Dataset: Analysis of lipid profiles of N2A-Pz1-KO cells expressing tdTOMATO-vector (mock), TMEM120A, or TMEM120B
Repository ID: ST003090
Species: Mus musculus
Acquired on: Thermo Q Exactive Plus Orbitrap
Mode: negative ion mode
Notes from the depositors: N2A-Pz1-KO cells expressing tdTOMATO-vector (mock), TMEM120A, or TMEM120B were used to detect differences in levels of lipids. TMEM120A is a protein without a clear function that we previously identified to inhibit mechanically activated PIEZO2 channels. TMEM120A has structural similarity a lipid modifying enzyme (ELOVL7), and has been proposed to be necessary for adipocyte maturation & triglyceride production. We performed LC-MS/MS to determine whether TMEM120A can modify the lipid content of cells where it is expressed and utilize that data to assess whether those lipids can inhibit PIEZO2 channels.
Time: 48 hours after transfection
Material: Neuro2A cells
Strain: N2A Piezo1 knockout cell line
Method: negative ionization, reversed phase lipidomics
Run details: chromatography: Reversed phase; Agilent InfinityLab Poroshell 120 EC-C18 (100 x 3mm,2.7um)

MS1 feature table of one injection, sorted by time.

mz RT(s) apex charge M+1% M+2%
431.3166 744 1.3e5 - - -
941.5849 744 1.3e5 - - -
641.5491 744 1.0e5 - - -
743.5990 744 6.3e5 1 61 14
733.4863 744 5.3e5 - - -
939.5233 744 4.7e5 1 47 -
759.5207 744 3.0e5 - - -
471.3689 744 2.8e5 - - -
801.4916 744 2.7e5 - - -
355.3215 744 2.2e5 - - -
841.5260 744 2.0e5 - - -
346.2806 744 1.4e5 - - -
769.6163 745 1.9e5 1 68 -
211.0976 745 1.4e5 - - -
394.2573 745 1.4e5 - - -
477.3794 745 1.1e5 - - -
833.0423 745 1.1e5 - - -
431.0476 745 1.1e5 - - -
291.0073 745 7.5e4 - - -
355.2855 745 7.1e4 - - -
386.2766 745 6.1e4 - - -
370.3007 746 2.5e5 - - -
343.2658 746 1.5e5 - - -
597.5630 746 1.4e5 - - -
581.3635 746 1.3e5 - - -
917.5304 746 1.2e5 - - -
935.2576 746 1.2e5 - - -
255.1966 746 1.1e5 - - -
496.9726 746 1.1e5 - - -
351.2207 746 1.0e5 - - -
297.2433 746 9.4e4 - - -
521.3539 746 9.2e4 - - -
497.1670 746 9.0e4 - - -
478.2935 746 7.4e4 - - -
655.5869 746 7.0e4 - - -
473.2860 747 4.2e5 1 32 -
720.9160 747 2.9e5 2 85 -
910.5681 747 2.3e5 1 65 -
495.3032 747 1.8e5 - - -
201.0255 747 1.7e5 - - -
419.2832 747 1.3e5 - - -
216.0384 747 1.3e5 - - -
417.3215 747 1.3e5 - - -
827.5574 747 1.2e5 - - -
406.2712 747 1.2e5 - - -
432.8677 747 9.6e4 - - -
997.5278 747 8.3e4 - - -
808.5723 747 7.8e4 - - -
467.0058 747 6.8e4 - - -
413.3117 747 6.4e4 - - -
780.4819 748 2.3e5 - - -
537.4883 748 1.9e5 - - -
285.0355 748 1.7e5 - - -
470.2543 748 1.4e5 - - -
775.5630 748 1.3e5 - - -
271.2280 748 6.9e4 - - -
928.5447 748 6.2e4 - - -
520.3510 749 4.2e5 - - -
373.3130 749 2.9e5 - - -
940.5813 749 1.8e5 - - -
381.3372 749 1.7e5 - - -
760.5521 749 1.3e5 - - -
1189.7891 749 1.2e5 1 64 -
968.5157 749 7.3e4 - - -
782.5000 749 6.4e5 1 38 -
759.5034 749 5.3e5 - - -
387.0260 749 2.0e5 - - -
769.5045 749 2.0e5 - - -
471.2622 749 1.8e5 - - -
845.5376 749 1.3e5 1 51 -
828.4811 749 1.2e5 1 43 -
804.4817 749 1.1e5 - - -
609.9016 749 9.0e4 - - -
496.3065 749 8.5e4 - - -
1271.7923 749 8.4e4 - - -
941.4969 749 7.9e4 - - -
1295.2751 749 7.1e4 - - -
497.3002 749 6.8e4 - - -
679.4932 750 1.6e5 1 67 -
989.5406 750 1.5e5 - - -
269.2122 750 1.4e5 - - -
419.2389 750 1.1e5 - - -
1261.7424 750 1.0e5 1 95 -
927.5415 750 7.5e4 - - -
522.3220 751 1.5e5 1 48 -
781.4854 751 1.1e5 - - -
701.4386 751 1.1e5 - - -
743.1393 751 1.0e5 - - -
367.0385 751 9.8e4 - - -
1027.5552 751 6.9e4 - - -
1047.5424 752 2.8e5 1 57 -
507.4779 752 2.2e5 1 40 -
760.3478 752 1.4e5 - - -
770.5083 752 1.0e5 - - -
1129.5466 752 7.5e4 - - -
838.5131 752 6.6e4 - - -
317.2503 753 2.4e5 - - -
848.5697 753 1.8e5 1 47 -
793.5248 753 1.7e5 - - -
904.5557 753 1.5e5 - - -
